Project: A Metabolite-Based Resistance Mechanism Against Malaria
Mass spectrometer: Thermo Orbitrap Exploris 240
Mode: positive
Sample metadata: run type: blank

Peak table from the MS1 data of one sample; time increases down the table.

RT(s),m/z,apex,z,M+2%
841,142.1224,1.2e4,-,-
841,215.9829,1.1e4,-,-
841,213.1594,9.6e3,-,-
842,857.4686,1.4e4,-,-
842,796.9469,1.3e4,-,-
842,341.9038,1.3e4,-,-
842,354.2844,1.1e4,-,-
842,395.3555,1.0e4,-,-
842,237.9449,9.8e3,-,-
843,184.0731,2.2e4,-,-
843,448.3626,1.0e4,-,-
844,323.8660,1.3e4,-,-
845,393.2971,1.2e4,-,-
845,257.2220,1.2e4,-,-
846,797.2630,2.7e4,-,-
846,757.4011,1.9e4,-,-
846,195.9931,1.1e4,-,-
846,214.1799,1.0e4,-,-
846,316.2113,1.0e4,-,-
846,894.1694,1.3e4,-,-
847,890.8813,1.5e4,-,-
847,101.0707,1.3e4,-,-
847,527.4338,1.1e4,-,-
848,796.9995,1.6e4,-,-
848,199.9878,1.1e4,-,-
848,185.1839,1.1e4,-,-
848,256.2631,9.7e3,-,-
848,195.1853,9.7e3,-,-
848,127.1228,9.7e3,-,-
849,310.2219,1.6e4,-,-
849,843.6651,1.5e4,-,-
849,707.4899,1.2e4,-,-
849,327.0076,1.1e4,-,-
849,324.2375,1.1e4,-,-
849,382.2795,9.9e3,-,-
849,172.1061,9.6e3,-,-
850,841.4450,4.0e4,-,-
851,267.1716,1.7e4,-,-
851,392.3729,1.2e4,-,-
851,120.1017,1.0e4,-,-
852,202.9983,1.3e4,-,-
852,286.2373,1.0e4,-,-
853,345.2308,1.2e4,-,-
853,139.0864,1.1e4,-,-
853,367.2685,9.9e3,-,-
854,273.9165,2.1e4,-,-
854,120.0806,1.1e4,-,-
854,198.1485,1.1e4,-,-
854,425.3661,1.1e4,-,-
855,779.4251,1.5e4,-,-
855,306.8940,1.3e4,-,-
855,426.3056,1.1e4,-,-
855,87.0438,1.1e4,-,-
855,368.8647,1.1e4,-,-
855,119.1177,1.0e4,-,-
856,841.6642,1.4e4,-,-
856,276.1954,1.1e4,-,-
856,284.1700,1.1e4,-,-
857,318.2270,1.4e4,-,-
857,760.2188,1.1e4,-,-
857,185.9776,1.3e4,-,-
857,644.4932,1.2e4,-,-
857,230.1747,1.0e4,-,-
857,215.9830,9.9e3,-,-
858,757.3005,1.6e4,-,-
859,797.1046,3.2e4,-,-
859,124.0755,1.4e4,-,-
859,185.1281,1.3e4,-,-
859,310.2302,1.1e4,-,-
859,237.9450,1.1e4,-,-
859,274.1416,1.1e4,-,-
860,334.2219,1.2e4,-,-
860,346.2218,1.1e4,-,-
860,337.3137,9.7e3,-,-
861,797.1573,2.6e4,-,-
862,841.5556,1.5e4,-,-
862,199.9878,1.1e4,-,-
863,797.2633,1.6e4,-,-
863,200.1642,9.8e3,-,-
864,779.6994,2.4e4,-,-
864,288.1801,1.2e4,-,-
864,124.0584,1.0e4,-,-
864,207.1587,9.7e3,-,-
865,841.1650,2.5e4,-,-
865,169.0968,1.5e4,-,-
865,72.0443,1.2e4,-,-
865,314.1804,1.1e4,-,-
866,797.0519,2.5e4,-,-
866,890.6461,2.2e4,-,-
866,218.9779,9.8e3,-,-
867,707.4895,1.2e4,-,-
867,181.1696,9.9e3,-,-
868,74.0983,1.7e4,-,-
868,324.2375,1.1e4,-,-
868,332.8729,9.7e3,-,-
868,797.1581,2.2e4,-,-
868,171.0075,1.2e4,-,-
868,186.1485,1.1e4,-,-
869,564.3581,1.3e4,-,-
869,142.0972,1.1e4,-,-
870,779.6077,2.8e4,-,-
870,796.9479,1.8e4,-,-
870,237.9450,9.7e3,-,-
871,112.0503,1.2e4,-,-
871,890.9990,1.1e4,-,-
871,145.1697,1.0e4,-,-
872,139.0497,1.9e4,-,-
872,857.1670,1.5e4,-,-
872,395.3556,1.0e4,-,-
873,163.1227,1.3e4,-,-
874,779.4255,1.5e4,-,-
874,101.0707,1.2e4,-,-
874,227.1275,1.1e4,-,-
875,890.7052,2.8e4,-,-
875,685.2025,1.2e4,-,-
875,280.2115,1.0e4,-,-
876,215.9830,1.0e4,-,-
876,843.5532,1.0e4,-,-
877,187.1438,1.1e4,-,-
877,448.3627,1.0e4,-,-
877,237.9449,9.9e3,-,-
877,469.3922,9.6e3,-,-
878,797.2107,3.2e4,-,-
878,891.1185,1.5e4,-,-
878,126.9894,1.2e4,-,-
878,139.0864,1.1e4,-,-
879,841.4995,1.6e4,-,-
879,425.3660,1.0e4,-,-
879,800.1548,1.5e4,-,-
879,343.3313,1.2e4,-,-
879,200.1642,9.7e3,-,-
880,841.1105,3.2e4,-,-
880,841.3890,2.9e4,-,-
880,841.6656,1.7e4,-,-
880,288.9216,1.5e4,-,-
880,106.0861,1.3e4,-,-
880,84.0635,1.2e4,-,-
880,199.0009,1.0e4,-,-
881,757.3517,2.9e4,-,-
881,757.5000,1.0e4,-,-
882,841.5555,3.2e4,-,-
882,681.4824,1.4e4,-,-
882,721.2867,1.0e4,-,-
882,274.1416,9.9e3,-,-
882,843.7763,9.7e3,-,-
883,163.1227,1.3e4,-,-
883,375.3044,1.3e4,-,-
883,334.2219,1.0e4,-,-
883,120.1017,1.0e4,-,-
884,841.4437,3.2e4,-,-
884,329.0048,1.2e4,-,-
884,230.1747,1.1e4,-,-
884,894.1105,1.0e4,-,-
884,799.5801,9.8e3,-,-
885,139.0491,1.5e4,-,-
885,173.1169,1.4e4,-,-
885,252.1882,1.3e4,-,-
885,616.1754,1.3e4,-,-
885,318.2269,1.2e4,-,-
885,144.0653,1.1e4,-,-
885,101.1071,1.0e4,-,-
887,796.8413,1.7e4,-,-
888,779.6082,2.2e4,-,-
888,158.1649,1.4e4,-,-
888,257.2220,1.0e4,-,-
889,797.3148,1.7e4,-,-
889,843.6112,1.0e4,-,-
889,377.2284,9.8e3,-,-
889,327.0075,9.7e3,-,-
890,195.1852,1.0e4,-,-
890,469.3921,9.8e3,-,-
891,307.8924,1.8e4,-,-
891,757.2503,1.8e4,-,-
891,133.0857,1.4e4,-,-
891,199.9878,1.1e4,-,-
891,841.0531,1.1e4,-,-
891,184.1441,1.0e4,-,-
891,245.1137,9.6e3,-,-
892,841.5002,3.1e4,-,-
892,891.6435,1.4e4,-,-
892,79.9895,1.1e4,-,-
893,797.4218,2.6e4,-,-
893,797.2632,2.0e4,-,-
894,384.3103,1.2e4,-,-
894,173.1070,9.6e3,-,-
895,890.4690,1.2e4,-,-
895,207.1586,1.2e4,-,-
895,425.3659,9.9e3,-,-
896,841.2776,4.1e4,-,-
896,796.8949,2.8e4,-,-
896,145.9599,1.1e4,-,-
897,844.3295,4.1e4,-,-
897,797.1055,3.3e4,-,-
897,162.9807,1.3e4,-,-
897,323.8659,1.3e4,-,-
897,101.1152,1.2e4,-,-
897,101.1071,1.0e4,-,-
897,802.3114,1.0e4,-,-
897,448.3625,1.0e4,-,-
898,894.0529,1.6e4,-,-
898,305.9120,1.5e4,-,-
898,202.9983,1.4e4,-,-
898,600.4670,1.4e4,-,-
899,141.1384,1.3e4,-,-
899,527.4339,1.0e4,-,-
900,857.4676,3.6e4,-,-
900,890.5281,2.2e4,-,-
900,843.3854,1.7e4,-,-
900,332.8728,1.3e4,-,-
900,325.8806,1.1e4,-,-
901,844.2723,1.7e4,-,-
901,157.9882,1.2e4,-,-
902,890.8816,3.3e4,-,-
902,158.1172,1.4e4,-,-
902,257.2219,1.4e4,-,-
902,800.0480,1.9e4,-,-
902,112.0503,1.1e4,-,-
902,111.0200,9.9e3,-,-
902,237.9449,9.7e3,-,-
902,842.1095,9.6e3,-,-
903,844.3848,1.5e4,-,-
903,182.0220,1.3e4,-,-
904,779.6081,2.8e4,-,-
904,892.9958,1.5e4,-,-
904,140.1261,1.4e4,-,-
904,350.0148,1.4e4,-,-
904,685.2019,1.2e4,-,-
904,79.9895,1.1e4,-,-
905,146.1649,1.2e4,-,-
906,72.0442,1.4e4,-,-
906,314.1804,1.0e4,-,-
907,890.9406,3.1e4,-,-
907,318.2269,1.1e4,-,-
907,800.1018,1.1e4,-,-
908,210.1122,4.1e4,-,-
908,841.5555,3.0e4,-,-
908,779.4257,2.1e4,-,-
908,141.1384,1.2e4,-,-
909,349.0170,2.0e4,-,-
909,169.1332,1.3e4,-,-
909,290.1956,1.1e4,-,-
909,187.9872,1.1e4,-,-
910,797.2105,3.5e4,-,-
910,757.2504,1.8e4,-,-
910,62.0599,1.6e4,-,-
910,222.1121,1.3e4,-,-
911,890.8232,5.2e4,-,-
911,890.5298,1.7e4,-,-
911,797.4716,1.2e4,-,-
912,796.9468,4.3e4,-,-
912,841.0544,3.0e4,1,-
912,799.2087,2.6e4,-,-
912,799.3693,2.5e4,-,-
912,757.1994,2.0e4,-,-
912,797.3693,2.0e4,-,-
912,116.1261,1.4e4,-,-
913,844.3268,1.8e4,-,-
913,841.6109,1.7e4,-,-
913,223.9285,1.3e4,-,-
913,797.4208,1.0e4,-,-
913,237.1693,1.3e4,-,-
913,224.1278,1.2e4,-,-
913,325.8807,1.2e4,-,-
913,132.0653,1.2e4,-,-
913,584.4723,1.2e4,-,-
914,843.6067,2.5e4,-,-
914,779.3353,2.1e4,-,-
914,307.8919,1.8e4,-,-
914,841.6664,1.8e4,-,-
914,89.0788,1.4e4,-,-
914,891.0578,9.9e3,-,-
915,841.4994,4.6e4,-,-
915,844.5514,2.3e4,-,-
915,800.1552,1.8e4,-,-
915,483.4078,1.3e4,-,-
915,362.8696,1.2e4,-,-
915,757.1490,1.0e4,-,-
916,857.7687,2.7e4,-,-
916,846.3828,1.2e4,-,-
916,352.2323,1.2e4,-,-
916,101.0707,1.2e4,-,-
916,346.2217,1.2e4,-,-
916,207.1587,9.9e3,-,-
917,361.8721,4.4e4,-,-
917,106.0860,1.5e4,-,-
917,334.2218,1.4e4,-,-
917,194.9746,1.1e4,-,-
917,274.1415,1.1e4,-,-
917,87.0438,1.0e4,-,-
917,237.9449,9.7e3,-,-
918,844.4939,2.5e4,-,-
918,133.0856,1.4e4,-,-
918,439.3814,1.3e4,-,-
918,142.1224,1.0e4,-,-
919,796.8416,2.0e4,-,-
919,799.9946,1.9e4,-,-
919,111.5189,1.6e4,-,-
919,272.1852,1.5e4,-,-
919,244.1539,1.5e4,-,-
919,241.1835,1.3e4,-,-
920,799.2635,1.9e4,-,-
920,893.9937,1.8e4,-,-
920,779.3349,1.7e4,-,-
920,177.1131,1.2e4,-,-
920,157.9881,1.1e4,-,-
920,202.9150,1.1e4,-,-
921,797.0524,4.2e4,-,-
921,779.7903,3.7e4,-,-
921,74.0985,1.4e4,-,-
921,276.1952,1.1e4,-,-
922,315.9407,4.3e4,-,-
922,342.9016,2.9e4,-,-
922,100.9667,1.8e4,-,-
922,844.3842,1.5e4,-,-
922,843.3872,1.4e4,-,-
922,295.2109,1.0e4,-,-
923,843.9439,2.7e4,-,-
923,173.1362,1.7e4,-,-
923,177.9513,1.7e4,-,-
923,845.8292,1.5e4,-,-
923,114.1275,1.5e4,-,-
924,799.9441,1.1e4,-,-
924,663.4522,1.1e4,-,-
924,324.8825,2.5e4,-,-
924,183.0198,1.5e4,-,-
924,94.0649,1.4e4,-,-
924,226.1798,1.3e4,-,-
924,180.1015,1.2e4,-,-
924,158.1648,1.1e4,-,-
925,842.5534,1.9e4,-,-
925,101.1152,1.2e4,-,-
925,158.1172,1.1e4,-,-
925,170.0960,1.1e4,-,-
926,141.9933,7.8e4,-,-
926,890.9990,3.2e4,-,-
926,844.7720,1.1e4,-,-
927,799.3163,3.2e4,-,-
927,202.9984,2.1e4,-,-
927,185.9775,1.9e4,-,-
928,199.9877,1.2e4,-,-
928,169.0968,1.2e4,-,-
929,800.1549,2.6e4,-,-
929,685.2022,1.3e4,-,-
929,843.0514,1.0e4,-,-
930,893.1130,1.8e4,-,-
930,171.0054,1.4e4,-,-
930,324.2375,1.3e4,-,-
931,140.9855,4.4e4,-,-
931,757.2500,3.8e4,-,-
931,840.9989,2.8e4,-,-
931,351.8433,1.8e4,-,-
931,179.1176,1.3e4,-,-
931,187.9871,1.2e4,-,-
931,172.1692,1.0e4,-,-
932,274.9144,4.0e4,-,-
932,109.0758,1.3e4,-,-
932,889.9939,1.1e4,-,-
932,799.4730,1.0e4,-,-
933,779.3349,2.8e4,-,-
933,847.7181,2.5e4,-,-
933,800.2596,2.1e4,-,-
933,301.8751,1.8e4,-,-
934,799.3693,3.1e4,1,-
934,796.8418,2.8e4,-,-
934,844.7190,1.8e4,-,-
934,237.1692,1.2e4,-,-
935,841.3891,6.1e4,-,-
935,314.9429,1.5e4,-,-
935,352.2325,1.2e4,-,-
936,797.0531,6.2e4,-,-
936,779.7900,2.5e4,-,-
936,844.4955,2.4e4,-,-
936,305.9185,1.2e4,-,-
936,858.1707,2.3e4,-,-
936,327.0075,1.3e4,-,-
937,333.9135,6.3e4,-,-
937,857.6683,4.6e4,-,-
937,841.0548,3.6e4,-,-
937,799.5255,2.1e4,-,-
937,894.4053,2.1e4,-,-
937,237.9544,1.7e4,-,-
937,152.0703,1.4e4,-,-
938,75.0551,2.8e4,-,-
939,843.4410,1.8e4,1,-
939,863.2603,1.5e4,-,-
939,387.8351,1.4e4,-,-
940,893.4107,2.0e4,-,-
940,257.1784,1.3e4,-,-
940,319.2837,1.3e4,-,-
940,222.1120,1.1e4,-,-
940,252.1882,1.1e4,-,-
941,227.0096,4.7e4,-,-
941,802.2041,1.8e4,-,-
941,846.7173,1.7e4,-,-
941,843.4973,1.5e4,-,-
941,208.0390,1.5e4,-,-
942,890.8826,6.7e4,-,-
942,802.3118,2.6e4,-,-
942,799.3159,2.0e4,-,-
942,111.5189,1.9e4,-,-
